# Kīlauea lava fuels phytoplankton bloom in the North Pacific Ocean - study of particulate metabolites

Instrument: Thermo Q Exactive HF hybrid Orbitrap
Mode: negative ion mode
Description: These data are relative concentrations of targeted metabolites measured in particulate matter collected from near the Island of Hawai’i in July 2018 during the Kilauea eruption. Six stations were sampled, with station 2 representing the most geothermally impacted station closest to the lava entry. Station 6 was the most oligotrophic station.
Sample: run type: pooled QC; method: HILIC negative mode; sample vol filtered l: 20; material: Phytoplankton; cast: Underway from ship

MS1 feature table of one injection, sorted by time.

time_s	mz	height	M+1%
733	103.9978	7.6e4	-
733	311.1690	5.2e4	-
734	202.0030	1.1e5	-
734	214.8324	7.1e4	-
734	133.0173	5.8e4	-
735	127.8963	1.7e5	-
735	244.0165	1.1e5	-
735	118.0402	8.2e4	-
735	105.0447	7.2e4	-
736	61.0269	2.1e5	-
736	138.0187	1.3e5	-
736	60.9740	1.2e5	-
736	227.7377	1.1e5	-
736	60.9794	8.9e4	-
737	114.9352	3.3e5	-
737	61.1146	3.1e5	-
737	194.9964	2.8e5	-
737	176.9563	6.8e4	-
737	152.9703	5.5e4	-
738	82.0287	7.6e4	-
738	161.0450	6.8e4	-
738	94.9631	5.4e4	-
740	61.0367	8.2e4	-
741	335.0990	1.3e5	-
742	77.9685	1.0e5	-
743	129.0547	6.3e4	-
743	150.9586	8.9e4	-
743	148.1124	5.1e4	-
746	91.0290	3.2e5	-
746	132.0557	2.5e5	-
746	92.0243	2.4e5	-
746	134.0350	1.3e5	-
746	148.0508	1.2e5	-
746	118.0401	1.1e5	-
746	342.1128	1.1e5	-
746	130.0401	9.5e4	-
746	98.0236	7.8e4	-
746	111.0189	7.0e4	-
746	166.9273	5.6e4	-
746	160.0608	5.4e4	-
747	375.1193	3.5e5	-
747	114.9352	2.5e5	-
747	134.8937	1.8e5	-
747	399.1552	1.8e5	-
747	61.0091	1.2e5	-
747	176.9562	6.0e4	-
748	433.0762	2.6e5	-
748	435.0739	2.0e5	-
748	391.1237	1.9e5	-
748	61.0167	1.3e5	-
748	388.1229	1.1e5	-
748	377.0862	8.7e4	-
748	267.0721	7.1e4	-
749	355.1541	1.3e5	-
749	60.9664	1.2e5	-
749	115.0026	5.4e4	-
750	110.9841	1.1e5	-
751	60.9669	1.7e5	-
751	117.9276	6.0e4	-
752	133.0173	7.0e4	-
753	429.1254	2.2e5	-
753	141.0006	1.6e5	-
753	172.0096	1.2e5	-
754	88.0392	9.8e4	-
754	85.0283	8.5e4	-
754	135.9818	5.5e4	-
755	114.9351	2.6e5	-
755	237.0616	1.2e5	-
755	61.0100	8.5e4	-
755	206.1629	4.3e4	-
756	213.0737	2.3e5	-
756	132.0558	2.0e5	-
756	91.0290	1.9e5	-
756	131.0343	1.3e5	-
756	115.0026	8.3e4	-
756	84.0079	8.0e4	-
756	120.9537	7.4e4	-
756	152.9470	7.2e4	-
757	284.2681	8.9e4	-
758	207.9529	7.0e4	-
759	155.9996	1.8e5	-
759	199.1699	5.6e4	-
760	60.9566	1.9e5	-
760	152.0345	8.1e4	-
761	161.0450	5.3e4	-
761	148.1123	5.0e4	-
762	176.9561	8.1e4	-
763	61.1146	3.3e5	-
764	109.0396	2.7e5	-
764	61.0170	1.3e5	-
764	134.0350	6.8e4	-
765	61.0091	9.4e4	-
766	78.9579	1.4e5	-
766	61.9980	1.1e5	-
766	103.0389	8.1e4	-
766	87.0075	5.9e4	-
767	77.9685	9.1e4	-
768	61.1146	2.8e5	-
768	205.1594	2.7e5	-
768	212.8343	4.5e4	-
768	132.0557	2.0e5	-
768	61.0367	7.7e4	-
769	60.9740	1.1e5	-
770	60.9669	1.2e5	-
771	146.0450	5.3e4	-
772	114.9352	3.1e5	-
772	227.7348	1.2e5	-
772	263.9121	7.8e4	-
772	115.0026	6.5e4	-
773	60.9740	1.1e5	-
773	170.9962	8.4e4	-
774	283.6296	6.2e4	-
775	176.8167	6.8e4	-
777	92.9588	3.3e5	-
777	61.0096	1.5e5	-
780	264.9430	7.3e4	-
780	73.0283	1.8e5	-
781	107.0352	2.9e5	-
781	61.0270	2.0e5	-
781	145.0511	1.1e5	-
781	208.9496	9.9e4	-
781	102.0265	8.4e4	-
781	193.9729	7.0e4	-
782	83.0239	2.7e5	-
783	421.0760	1.5e5	-
783	85.0283	8.1e4	-
784	117.0397	1.6e5	-
784	147.0291	1.5e5	-
784	171.1383	6.9e4	-
785	60.9570	1.7e5	-
785	176.9560	9.4e4	-
785	103.0390	7.9e4	-
785	87.0076	7.3e4	-
785	135.9817	6.6e4	-
786	606.0753	1.1e5	-
786	222.9298	7.0e4	-
787	109.0397	2.2e5	-
787	82.0287	8.0e4	-
787	103.9884	7.9e4	-
788	107.0352	3.3e5	-
788	132.0558	1.8e5	-
788	60.9780	8.1e4	-
789	61.0359	1.4e5	-
790	114.9352	2.9e5	-
790	323.0292	1.8e5	-
790	121.0509	1.2e5	-
790	120.0557	1.0e5	-
790	94.9631	7.9e4	-
791	101.0233	1.4e5	-
791	146.0450	6.1e4	-
792	211.2818	7.4e4	-
792	148.1124	6.3e4	-
793	270.0662	8.7e4	-
793	145.0134	1.4e5	-
795	215.0740	3.0e5	-
795	115.0025	5.7e4	-
796	132.8669	2.5e5	-
796	161.0448	1.4e5	-
796	283.6296	8.4e4	-
797	219.0360	1.4e5	-
799	114.9352	3.0e5	-
799	61.0093	1.0e5	-
799	87.0076	6.5e4	-
800	60.9668	1.0e5	-
801	228.0700	9.1e4	-
801	103.9978	7.7e4	-
802	60.9475	2.1e5	-
803	92.0494	1.7e5	-
803	61.0096	1.4e5	-
803	104.9852	9.1e4	-
804	107.0352	2.1e5	-
804	160.9785	1.5e5	-
804	61.9981	1.2e5	-
804	174.9405	1.1e5	-
804	61.0086	1.0e5	-
804	60.9755	8.0e4	-
804	172.9763	7.0e4	-
804	211.2817	6.2e4	-
804	85.0283	5.8e4	-
805	61.0021	3.2e5	-
805	135.9441	3.1e5	-
805	114.9351	2.9e5	-
806	96.9590	3.0e5	-
806	60.9565	2.0e5	-
806	132.0557	1.5e5	-
807	60.8704	3.4e5	-
807	170.9962	7.8e4	-
807	264.9431	7.5e4	-
808	135.9817	6.1e4	-
809	114.9352	3.4e5	-
809	60.9570	1.5e5	-
809	256.2364	8.0e4	-
809	98.0236	7.1e4	-
809	176.9562	6.9e4	-
811	61.0269	1.9e5	-
811	222.9298	8.4e4	-
811	61.0055	8.3e4	-
814	63.9995	1.2e5	-
814	94.9631	7.3e4	-
815	83.0239	2.8e5	-
815	107.0352	2.5e5	-
815	109.0397	2.4e5	-
815	121.0285	2.2e5	-
815	190.9183	6.0e4	-
815	111.0188	5.6e4	-
816	227.7356	1.3e5	-
817	78.9657	5.9e4	-
818	284.2681	6.1e4	-
819	138.0188	1.7e5	-
819	256.2364	1.1e5	-
819	149.9618	9.2e4	-
821	176.9562	8.2e4	-
822	192.9719	2.3e5	-
822	61.0169	1.4e5	-
822	61.0044	1.1e5	-
822	228.0700	8.2e4	-
822	89.0232	6.3e4	-
823	228.9272	7.1e4	-
825	61.0094	1.1e5	-
826	98.9656	1.1e5	-
826	140.9647	1.0e5	-
826	157.0116	7.3e4	-
827	115.0026	1.3e5	-
828	212.8345	1.1e5	-
828	129.0911	9.2e4	-
829	60.9737	9.1e4	-
830	114.9352	3.5e5	-
830	103.0025	1.9e5	-
830	60.9788	1.0e5	-
831	85.0283	6.5e4	-
831	61.0084	1.1e5	-
831	150.9496	5.7e4	-
832	60.9740	1.3e5	-
832	121.0434	7.6e4	-
832	172.9762	6.1e4	-
833	227.7373	1.3e5	-
833	61.0096	9.6e4	-
833	103.9883	7.5e4	-
834	101.0233	8.8e4	-
834	89.0232	7.5e4	-
834	117.0183	7.1e4	-
835	213.0736	2.4e5	-
835	207.9531	7.9e4	-
836	60.9667	1.4e5	-
837	295.0673	1.9e5	-
837	101.0597	1.4e5	-
837	171.1384	9.1e4	-
837	283.6296	8.4e4	-
838	227.7343	1.2e5	-
838	135.9816	8.5e4	-
838	84.0079	6.9e4	-
839	87.0076	5.7e4	-
840	60.9793	1.0e5	-
840	313.8963	5.6e4	-
841	148.1123	8.2e4	-
841	98.0236	6.5e4	-
842	61.0038	1.0e5	-
843	109.0397	2.0e5	-
843	145.0511	1.2e5	-
843	283.6373	9.0e4	-
844	214.0804	2.6e5	-
844	214.8325	1.0e5	-
845	107.0352	2.4e5	-
845	665.2162	1.0e5	-
846	83.0239	2.2e5	-
846	284.2679	6.3e4	-
848	114.9352	3.5e5	-
849	60.8694	3.2e5	-
849	104.9852	1.2e5	-
849	264.9431	1.0e5	-
849	94.9559	7.2e4	-
849	212.8723	6.2e4	-
850	115.0754	2.5e5	-
850	152.0345	8.2e4	-
850	107.9331	6.6e4	-
851	61.0023	3.1e5	-
851	61.0270	2.2e5	-
851	140.9646	9.3e4	-
851	103.9884	7.1e4	-
852	114.9351	3.4e5	-
852	222.9299	9.5e4	-
852	129.0911	9.1e4	-
853	191.9752	2.0e5	-
853	85.0283	7.0e4	-
853	98.0236	6.7e4	-
854	210.0592	2.3e5	-
854	134.8643	5.1e4	-
855	60.9791	1.1e5	-
856	60.9665	1.4e5	-
856	228.0700	9.3e4	-
856	94.9631	7.2e4	-
856	193.9728	7.0e4	-
856	312.8965	6.2e4	-
856	61.0169	1.6e5	-
856	60.9671	1.4e5	-
856	61.0094	1.1e5	-
857	118.9652	1.3e5	-
857	61.9979	8.8e4	-
857	172.9762	8.7e4	-
857	311.8973	8.0e4	-
858	206.9522	3.1e5	-
858	166.9517	7.3e4	-
859	223.0456	2.5e5	-
862	164.9388	5.3e4	-
863	213.0737	2.8e5	-
864	150.9586	1.1e5	-
864	165.0186	6.6e4	-
865	143.1069	1.7e5	-
865	149.0083	1.5e5	-
865	227.7380	8.4e4	-
866	83.0239	3.1e5	-
866	109.0397	3.1e5	-
866	207.9530	8.1e4	-
866	222.9299	8.1e4	-
866	166.9515	7.7e4	-
867	60.8705	3.1e5	-
869	259.0228	1.1e5	-
869	174.9405	1.0e5	-
869	208.9496	9.7e4	-
869	135.9818	7.7e4	-
869	103.9884	8.7e4	-
871	61.0268	1.8e5	-
871	61.0093	1.2e5	-
872	168.9806	2.3e5	-
875	336.8339	2.6e5	-
876	560.8762	2.8e5	-
877	334.8351	2.9e5	-
880	194.2282	2.4e5	-
882	195.6296	3.3e5	-
884	97.9650	3.4e5	-
884	336.8339	2.5e5	-
884	60.9567	2.4e5	-
885	61.0266	2.4e5	-
887	283.2645	3.0e5	-
888	436.7984	2.8e5	-
891	135.9440	3.1e5	-
892	80.9157	2.2e5	-
894	336.8340	3.0e5	-
894	83.0239	2.6e5	-
895	61.0270	2.4e5	-
895	97.2006	2.1e5	-
895	60.9667	2.0e5	-
896	141.0006	1.9e5	-
897	435.8011	2.5e5	-
897	184.0067	1.7e5	-
898	115.0754	3.0e5	-
898	154.9054	1.9e5	-
898	338.8312	1.6e5	-
900	533.7694	2.0e5	-
900	272.8548	1.9e5	-
900	316.8703	1.7e5	-
900	61.9982	1.5e5	-
901	352.8117	1.8e5	-
902	60.9474	2.3e5	-
903	125.8989	3.5e5	-
903	227.7341	2.6e5	-
903	75.0076	2.1e5	-
903	180.9120	1.9e5	-
903	95.9791	1.5e5	-
904	256.8770	2.7e5	-
904	88.0028	1.5e5	-
904	560.8762	1.9e5	-
904	443.7893	8.9e4	-
906	326.8479	1.6e5	-
907	210.9079	1.9e5	-
908	96.7137	2.1e5	-
908	60.9667	1.8e5	-
908	450.7789	1.1e5	-
908	495.7689	1.1e5	-
908	295.8392	1.1e5	-
908	149.0083	9.5e4	-
909	215.0740	3.3e5	-
909	276.8658	1.2e5	-
910	214.0803	2.9e5	-
910	61.0270	2.3e5	-
910	334.8366	1.3e5	-
910	446.7864	8.1e4	-
911	325.8495	2.1e5	-
911	237.1246	1.2e5	-
911	562.8749	9.8e4	-
912	61.0359	1.8e5	-
912	249.9704	1.6e5	-
912	175.9363	1.2e5	-
912	235.8704	8.2e4	-
912	101.0233	6.5e4	-
913	176.9325	1.6e5	-
913	218.9442	1.2e5	-
913	287.8502	1.1e5	-
914	127.8963	1.3e5	-
915	103.0390	6.2e4	-
916	105.9349	1.9e5	-
916	191.0192	1.9e5	-
916	98.9656	8.0e4	-
917	337.8339	1.1e5	-
917	350.8674	7.4e4	-
918	61.0168	1.9e5	-
918	63.9995	1.1e5	-
919	348.8699	3.2e5	-
919	94.9559	7.5e4	-
920	89.0232	8.1e4	-
